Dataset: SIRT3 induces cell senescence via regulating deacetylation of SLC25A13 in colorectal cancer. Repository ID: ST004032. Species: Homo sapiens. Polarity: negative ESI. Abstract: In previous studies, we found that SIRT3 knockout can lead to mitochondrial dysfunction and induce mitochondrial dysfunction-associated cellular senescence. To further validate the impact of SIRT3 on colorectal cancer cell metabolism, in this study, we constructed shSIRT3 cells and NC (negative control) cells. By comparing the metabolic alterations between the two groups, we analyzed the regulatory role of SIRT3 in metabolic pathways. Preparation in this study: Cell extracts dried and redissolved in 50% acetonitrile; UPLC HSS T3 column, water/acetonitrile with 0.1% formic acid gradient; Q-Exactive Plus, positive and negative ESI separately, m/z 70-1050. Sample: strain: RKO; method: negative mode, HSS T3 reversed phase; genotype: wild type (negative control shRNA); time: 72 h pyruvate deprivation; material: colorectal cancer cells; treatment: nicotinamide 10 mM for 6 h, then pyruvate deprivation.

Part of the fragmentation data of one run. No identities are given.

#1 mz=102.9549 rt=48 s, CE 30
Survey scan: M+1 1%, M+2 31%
# top (>50%)
74.960 / 74.023 / 72.007
# high (15-50%)
102.955 / 68.095

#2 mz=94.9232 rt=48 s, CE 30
# top (>50%)
94.923
# low (<4%)
69.951

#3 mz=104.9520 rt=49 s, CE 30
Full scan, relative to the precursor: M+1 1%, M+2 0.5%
# top (>50%)
76.957 / 104.952
# high (15-50%)
50.932

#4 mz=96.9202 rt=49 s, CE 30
# top (>50%)
78.957
# high (15-50%)
96.920

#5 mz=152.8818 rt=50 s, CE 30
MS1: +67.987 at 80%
# top (>50%)
94.923
# high (15-50%)
92.926 / 137.034
# mid (4-15%)
93.044 / 110.071
# low (<4%)
136.050 / 108.055 / 72.007

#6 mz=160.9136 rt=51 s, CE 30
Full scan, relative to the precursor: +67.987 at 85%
# top (>50%)
104.033 / 92.926
# mid (4-15%)
102.955 / 74.023
# low (<4%)
72.007

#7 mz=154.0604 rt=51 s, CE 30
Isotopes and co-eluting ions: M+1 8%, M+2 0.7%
# top (>50%)
96.968 / 154.060
# high (15-50%)
94.923 / 78.957 / 137.034 / 93.044 / 136.916
# mid (4-15%)
96.920 / 110.070 / 136.050

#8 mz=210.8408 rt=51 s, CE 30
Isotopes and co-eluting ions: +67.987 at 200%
# top (>50%)
94.923 / 92.926
# mid (4-15%)
154.060
# low (<4%)
154.010 / 152.882

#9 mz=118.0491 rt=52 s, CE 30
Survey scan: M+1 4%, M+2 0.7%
# top (>50%)
74.023 / 72.007
# high (15-50%)
118.049
# low (<4%)
75.026

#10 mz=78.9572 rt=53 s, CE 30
# top (>50%)
78.957
# low (<4%)
78.917

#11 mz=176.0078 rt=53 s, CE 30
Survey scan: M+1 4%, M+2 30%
# top (>50%)
118.049
# high (15-50%)
78.957
# mid (4-15%)
158.923 / 176.008 / 74.023 / 131.981 / 72.007
# low (<4%)
104.033 / 119.052 / 74.960

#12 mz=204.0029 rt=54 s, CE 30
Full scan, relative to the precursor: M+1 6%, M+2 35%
# top (>50%)
146.044
# high (15-50%)
128.033 / 168.026
# mid (4-15%)
102.054 / 147.048
# low (<4%)
204.003

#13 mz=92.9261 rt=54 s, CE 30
# top (>50%)
92.926
# low (<4%)
70.199 / 52.783 / 70.203 / 55.931 / 84.921

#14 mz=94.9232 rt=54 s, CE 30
# top (>50%)
94.923
# low (<4%)
69.028

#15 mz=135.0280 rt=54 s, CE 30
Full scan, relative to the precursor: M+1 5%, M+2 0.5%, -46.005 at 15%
# top (>50%)
75.007 / 135.028
# mid (4-15%)
72.991 / 96.968 / 59.012 / 117.017
# low (<4%)
89.023 / 71.012

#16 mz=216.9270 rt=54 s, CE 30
# top (>50%)
96.968
# high (15-50%)
78.957
# mid (4-15%)
198.916 / 96.920
# low (<4%)
89.023 / 59.012 / 168.041

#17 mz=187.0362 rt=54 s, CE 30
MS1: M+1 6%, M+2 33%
# top (>50%)
125.095
# high (15-50%)
78.957
# mid (4-15%)
98.972 / 96.967 / 131.081 / 155.021 / 144.864 / 77.041 / 80.961

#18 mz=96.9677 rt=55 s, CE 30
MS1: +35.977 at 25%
# top (>50%)
78.957
# high (15-50%)
96.968

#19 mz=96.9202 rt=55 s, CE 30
# top (>50%)
78.957

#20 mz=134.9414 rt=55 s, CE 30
# top (>50%)
75.007
# high (15-50%)
96.968
# mid (4-15%)
72.991 / 117.018 / 59.012

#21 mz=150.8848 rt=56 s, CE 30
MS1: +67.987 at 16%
# top (>50%)
92.926

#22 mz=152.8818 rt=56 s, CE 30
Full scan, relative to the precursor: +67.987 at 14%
# top (>50%)
94.923 / 92.926
# high (15-50%)
78.957

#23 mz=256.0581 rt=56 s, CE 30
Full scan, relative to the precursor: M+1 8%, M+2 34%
# top (>50%)
256.058
# high (15-50%)
119.033 / 59.012 / 101.023
# mid (4-15%)
136.916 / 100.038 / 78.957 / 69.002 / 69.005
# low (<4%)
89.023

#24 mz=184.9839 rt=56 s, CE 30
# top (>50%)
96.968 / 78.957
# high (15-50%)
184.984
# low (<4%)
166.973

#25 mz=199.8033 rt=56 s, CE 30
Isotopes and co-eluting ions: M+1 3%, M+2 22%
# top (>50%)
199.803 / 162.837 / 164.834
# mid (4-15%)
140.010 / 78.957

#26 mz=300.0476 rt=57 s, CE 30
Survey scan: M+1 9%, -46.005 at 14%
# top (>50%)
96.968 / 78.957
# high (15-50%)
300.048 / 199.000
# mid (4-15%)
78.917 / 138.978
# low (<4%)
180.906 / 260.891 / 282.037

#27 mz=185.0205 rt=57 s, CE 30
# top (>50%)
96.968 / 78.957
# low (<4%)
166.973

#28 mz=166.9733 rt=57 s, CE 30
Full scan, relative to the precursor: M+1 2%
# top (>50%)
78.957

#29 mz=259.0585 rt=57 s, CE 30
# top (>50%)
96.968
# high (15-50%)
78.957
# mid (4-15%)
223.830 / 138.978 / 140.010 / 221.833 / 199.000
# low (<4%)
138.913 / 168.989 / 198.916

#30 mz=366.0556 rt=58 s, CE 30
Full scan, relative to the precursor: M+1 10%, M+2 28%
# top (>50%)
87.007 / 144.966
# high (15-50%)
170.044 / 308.097 / 118.049
# mid (4-15%)
92.926 / 98.059 / 119.033 / 234.868
# low (<4%)
78.957

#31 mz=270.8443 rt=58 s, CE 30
# top (>50%)
143.044 / 96.968
# high (15-50%)
92.926 / 233.076 / 211.000 / 78.957
# mid (4-15%)
94.923 / 125.034 / 214.047 / 115.049

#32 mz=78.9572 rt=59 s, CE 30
# top (>50%)
78.957
# low (<4%)
69.306

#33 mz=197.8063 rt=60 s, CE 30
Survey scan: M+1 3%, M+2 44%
# top (>50%)
197.806 / 162.837
# high (15-50%)
160.840
# mid (4-15%)
78.957
# low (<4%)
124.999 / 140.010

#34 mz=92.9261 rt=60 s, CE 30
# top (>50%)
92.926

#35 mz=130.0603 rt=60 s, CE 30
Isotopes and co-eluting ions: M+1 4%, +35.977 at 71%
# top (>50%)
88.039
# high (15-50%)
87.043
# low (<4%)
113.034 / 89.042

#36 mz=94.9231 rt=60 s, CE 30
# top (>50%)
94.923
# low (<4%)
95.023

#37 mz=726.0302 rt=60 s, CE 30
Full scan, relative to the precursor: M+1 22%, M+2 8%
# top (>50%)
628.053
# high (15-50%)
401.995 / 78.957
# mid (4-15%)
198.916 / 240.927 / 424.975 / 629.056 / 606.071 / 444.006 / 282.037

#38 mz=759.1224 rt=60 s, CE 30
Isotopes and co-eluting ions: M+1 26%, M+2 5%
# top (>50%)
628.054
# high (15-50%)
401.995 / 78.957
# mid (4-15%)
629.056 / 198.916 / 240.927 / 424.975 / 444.006 / 585.043 / 312.949

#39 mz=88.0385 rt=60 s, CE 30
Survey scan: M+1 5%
# top (>50%)
88.039
# low (<4%)
71.012 / 71.025 / 51.047

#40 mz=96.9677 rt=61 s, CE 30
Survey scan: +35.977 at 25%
# top (>50%)
78.957
# high (15-50%)
96.968

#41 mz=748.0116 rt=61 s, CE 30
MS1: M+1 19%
# top (>50%)
628.053 / 748.012 / 401.995 / 78.957
# high (15-50%)
198.916 / 240.927 / 650.036 / 262.909 / 424.975 / 238.909

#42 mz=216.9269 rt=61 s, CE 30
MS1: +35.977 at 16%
# top (>50%)
96.968
# high (15-50%)
78.957
# mid (4-15%)
198.916 / 96.920

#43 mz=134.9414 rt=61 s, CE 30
# top (>50%)
96.968
# high (15-50%)
117.006 / 75.007 / 78.957 / 71.012 / 92.023
# mid (4-15%)
115.002 / 73.016
# low (<4%)
99.924 / 72.991

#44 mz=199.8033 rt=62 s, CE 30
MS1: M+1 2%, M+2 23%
# top (>50%)
199.803 / 162.837 / 164.834
# low (<4%)
78.957 / 140.010 / 124.999

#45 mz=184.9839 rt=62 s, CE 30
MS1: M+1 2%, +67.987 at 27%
# top (>50%)
96.968 / 78.957
# high (15-50%)
184.984
# low (<4%)
166.973

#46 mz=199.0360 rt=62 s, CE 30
# top (>50%)
162.837 / 164.834 / 78.957 / 124.999
# high (15-50%)
199.036
# mid (4-15%)
171.004 / 152.994 / 163.838
# low (<4%)
96.968 / 161.840

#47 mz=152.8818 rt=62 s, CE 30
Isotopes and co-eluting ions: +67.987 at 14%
# top (>50%)
94.923
# high (15-50%)
92.926
# mid (4-15%)
78.957

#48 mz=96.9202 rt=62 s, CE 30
# top (>50%)
78.957

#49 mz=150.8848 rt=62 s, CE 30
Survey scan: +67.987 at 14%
# top (>50%)
92.926

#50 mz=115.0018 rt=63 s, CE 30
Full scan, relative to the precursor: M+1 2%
# top (>50%)
71.012 / 74.023
# high (15-50%)
98.023 / 72.044
# mid (4-15%)
115.002 / 88.039

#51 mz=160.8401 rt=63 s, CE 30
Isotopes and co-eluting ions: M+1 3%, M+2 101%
# top (>50%)
160.840
# low (<4%)
92.926 / 104.033

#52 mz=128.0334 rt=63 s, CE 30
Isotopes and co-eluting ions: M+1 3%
# top (>50%)
128.033
# mid (4-15%)
85.028 / 101.022
# low (<4%)
82.028 / 84.043

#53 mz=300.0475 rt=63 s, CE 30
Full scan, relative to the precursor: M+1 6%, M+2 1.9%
# top (>50%)
96.968 / 78.957
# high (15-50%)
300.048 / 199.000
# mid (4-15%)
138.978 / 78.917
# low (<4%)
282.037 / 180.906 / 260.891

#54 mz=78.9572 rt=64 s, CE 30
# top (>50%)
78.957
# low (<4%)
78.917

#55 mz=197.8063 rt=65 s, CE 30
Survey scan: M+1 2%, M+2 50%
# top (>50%)
197.806 / 162.837
# high (15-50%)
160.840
# mid (4-15%)
78.957
# low (<4%)
124.999

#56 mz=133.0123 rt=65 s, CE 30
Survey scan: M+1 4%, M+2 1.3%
# top (>50%)
115.002
# high (15-50%)
71.012 / 133.012 / 96.968
# mid (4-15%)
72.991 / 89.022 / 116.005

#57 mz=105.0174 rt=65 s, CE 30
# top (>50%)
105.017
# high (15-50%)
72.991 / 75.007 / 59.012
# low (<4%)
103.002

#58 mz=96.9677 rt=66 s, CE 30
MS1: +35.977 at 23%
# top (>50%)
78.957
# high (15-50%)
96.968

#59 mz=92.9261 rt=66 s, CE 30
# top (>50%)
92.926

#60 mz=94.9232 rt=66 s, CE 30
# top (>50%)
94.923
# low (<4%)
67.029 / 62.890

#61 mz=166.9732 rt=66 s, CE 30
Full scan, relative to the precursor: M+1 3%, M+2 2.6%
# top (>50%)
78.957
# low (<4%)
132.866

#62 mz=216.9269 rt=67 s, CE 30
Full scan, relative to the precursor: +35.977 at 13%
# top (>50%)
96.968
# high (15-50%)
78.957
# mid (4-15%)
198.916 / 96.920

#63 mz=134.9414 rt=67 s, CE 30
# top (>50%)
96.968
# high (15-50%)
78.957
# mid (4-15%)
92.023 / 75.007
# low (<4%)
99.924 / 92.049 / 117.006 / 87.007 / 69.980

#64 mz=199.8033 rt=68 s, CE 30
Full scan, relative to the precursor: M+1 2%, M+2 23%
# top (>50%)
199.803 / 162.837 / 164.834

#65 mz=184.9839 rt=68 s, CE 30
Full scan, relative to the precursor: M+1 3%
# top (>50%)
96.968 / 78.957
# high (15-50%)
184.984
# low (<4%)
166.973

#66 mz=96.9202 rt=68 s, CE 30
# top (>50%)
78.957

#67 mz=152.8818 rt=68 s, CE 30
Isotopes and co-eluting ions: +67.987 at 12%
# top (>50%)
94.923 / 92.926
# mid (4-15%)
78.957

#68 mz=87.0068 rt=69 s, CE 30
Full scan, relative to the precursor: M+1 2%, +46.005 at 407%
# top (>50%)
87.007
# low (<4%)
59.012 / 71.025 / 60.072 / 83.039

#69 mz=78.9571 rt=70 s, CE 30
# top (>50%)
78.957
# low (<4%)
68.531

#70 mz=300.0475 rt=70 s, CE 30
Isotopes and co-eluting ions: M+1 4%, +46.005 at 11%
# top (>50%)
96.968 / 78.957
# high (15-50%)
300.048 / 199.000
# mid (4-15%)
138.978
# low (<4%)
282.038 / 260.891 / 153.029

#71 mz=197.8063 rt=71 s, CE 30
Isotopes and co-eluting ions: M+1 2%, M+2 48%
# top (>50%)
197.806 / 162.837
# high (15-50%)
160.840
# mid (4-15%)
78.957
# low (<4%)
124.999

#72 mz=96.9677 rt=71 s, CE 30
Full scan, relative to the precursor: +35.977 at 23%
# top (>50%)
78.957
# high (15-50%)
96.968

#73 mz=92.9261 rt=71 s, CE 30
# top (>50%)
92.926
# mid (4-15%)
68.166
# low (<4%)
68.162 / 86.019

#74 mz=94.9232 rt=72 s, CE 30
# top (>50%)
94.923
# low (<4%)
69.004 / 67.028 / 74.049

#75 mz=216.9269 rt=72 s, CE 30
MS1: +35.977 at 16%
# top (>50%)
96.968
# high (15-50%)
78.957
# mid (4-15%)
198.916 / 96.920
# low (<4%)
127.869

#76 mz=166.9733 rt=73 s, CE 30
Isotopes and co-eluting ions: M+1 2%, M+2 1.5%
# top (>50%)
78.957

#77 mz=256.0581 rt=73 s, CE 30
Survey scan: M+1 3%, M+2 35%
# top (>50%)
78.957 / 136.916
# high (15-50%)
199.036 / 92.926 / 219.838 / 256.059 / 198.916 / 96.968 / 198.037
# mid (4-15%)
124.999

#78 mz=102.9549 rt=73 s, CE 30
# top (>50%)
74.023 / 57.033 / 72.007 / 59.012
# high (15-50%)
74.960
# mid (4-15%)
102.955

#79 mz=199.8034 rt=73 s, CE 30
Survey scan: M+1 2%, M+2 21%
# top (>50%)
199.803 / 162.837 / 164.834

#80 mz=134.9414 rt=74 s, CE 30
# top (>50%)
96.968 / 92.024
# high (15-50%)
75.007 / 78.957
# mid (4-15%)
87.007 / 117.006
# low (<4%)
93.032 / 99.924 / 71.012 / 89.022

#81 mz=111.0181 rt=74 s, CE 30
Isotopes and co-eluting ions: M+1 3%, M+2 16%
# top (>50%)
111.018
# high (15-50%)
78.957
# low (<4%)
68.013 / 67.017 / 83.012 / 59.012 / 67.029 / 71.007

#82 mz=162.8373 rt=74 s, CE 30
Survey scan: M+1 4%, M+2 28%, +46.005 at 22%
# top (>50%)
162.837
# mid (4-15%)
105.017
# low (<4%)
127.868 / 94.923 / 120.044 / 159.858

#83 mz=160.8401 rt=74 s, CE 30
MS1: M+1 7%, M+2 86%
# top (>50%)
160.840
# low (<4%)
85.028 / 59.012 / 73.028 / 125.871 / 92.926 / 131.033 / 71.012 / 87.007 / 157.861

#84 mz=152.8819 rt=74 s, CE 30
# top (>50%)
94.923
# high (15-50%)
92.926
# mid (4-15%)
78.957
# low (<4%)
82.028 / 109.028

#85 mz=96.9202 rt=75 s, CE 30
# top (>50%)
78.957

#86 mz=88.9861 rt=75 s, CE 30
# top (>50%)
60.991 / 88.986 / 71.012
# high (15-50%)
87.007 / 59.012

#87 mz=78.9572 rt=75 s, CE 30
# top (>50%)
78.957
# low (<4%)
78.917

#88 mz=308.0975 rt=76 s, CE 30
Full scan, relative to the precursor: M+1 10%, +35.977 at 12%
# top (>50%)
87.007 / 211.000
# high (15-50%)
78.957 / 96.968
# mid (4-15%)
170.044 / 98.059 / 92.926
# low (<4%)
308.097 / 119.033 / 198.916

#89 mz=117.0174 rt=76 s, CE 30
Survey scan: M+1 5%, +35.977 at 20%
# top (>50%)
73.028
# high (15-50%)
74.023 / 72.007 / 117.017 / 99.924
# mid (4-15%)
99.007
# low (<4%)
59.012

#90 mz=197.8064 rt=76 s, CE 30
# top (>50%)
197.806 / 162.837
# high (15-50%)
160.840
# low (<4%)
78.957

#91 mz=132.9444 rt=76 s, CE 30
# top (>50%)
115.002
# high (15-50%)
71.012 / 96.968
# mid (4-15%)
72.991 / 89.023 / 107.034 / 116.005

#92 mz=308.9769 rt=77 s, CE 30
# top (>50%)
211.000
# high (15-50%)
78.957 / 96.968 / 87.007
# mid (4-15%)
308.976 / 92.926 / 212.003 / 188.864 / 198.917
# low (<4%)
186.864

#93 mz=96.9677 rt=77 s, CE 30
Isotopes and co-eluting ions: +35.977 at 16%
# top (>50%)
78.957
# high (15-50%)
96.968

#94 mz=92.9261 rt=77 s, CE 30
# top (>50%)
92.926
# low (<4%)
68.165 / 68.161

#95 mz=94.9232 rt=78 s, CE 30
# top (>50%)
94.923
# mid (4-15%)
67.028
# low (<4%)
69.003 / 69.007

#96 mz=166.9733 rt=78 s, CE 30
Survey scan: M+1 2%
# top (>50%)
78.957

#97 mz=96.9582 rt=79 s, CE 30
# top (>50%)
78.957
# mid (4-15%)
96.958

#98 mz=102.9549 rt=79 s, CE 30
# top (>50%)
57.033 / 59.012 / 74.023 / 74.960
# high (15-50%)
72.007
# mid (4-15%)
73.028 / 102.955 / 62.010

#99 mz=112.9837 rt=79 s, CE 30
# top (>50%)
68.994
# mid (4-15%)
85.027 / 69.033
# low (<4%)
112.984 / 71.012

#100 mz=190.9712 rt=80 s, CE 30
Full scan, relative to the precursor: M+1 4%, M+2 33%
# top (>50%)
133.012
# high (15-50%)
115.002
# mid (4-15%)
78.957
# low (<4%)
134.016 / 71.012 / 102.947
